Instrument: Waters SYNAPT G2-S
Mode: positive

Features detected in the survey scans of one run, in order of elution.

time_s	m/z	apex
42	203.053	2.7e3
46	230.123	3.2e3
46	125.071	2.8e3
46	101.060	2.5e3
46	114.092	2.2e3
46	132.077	1.9e3
46	197.054	1.7e3
46	127.051	1.5e3
46	187.108	7.3e2
51	258.980	3.4e3
51	187.072	1.5e3
51	248.112	1.3e3
51	126.029	1.3e3
51	219.048	1.1e3
54	404.997	2.5e3
54	491.086	2.4e3
54	137.060	2.1e3
54	302.085	2.0e3
54	226.069	1.6e3
54	228.085	1.5e3
54	221.064	1.4e3
54	364.063	1.3e3
54	288.087	1.0e3
54	259.080	6.7e2
54	206.983	5.7e2
54	356.142	5.6e2
59	248.149	3.3e3
59	124.050	3.2e3
59	269.111	3.2e3
59	222.074	2.7e3
59	129.102	2.4e3
59	175.108	2.3e3
59	172.097	2.3e3
59	159.077	2.0e3
59	379.085	1.8e3
59	357.104	1.3e3
59	135.030	1.2e3
59	255.095	1.2e3
59	218.988	1.1e3
59	188.054	1.1e3
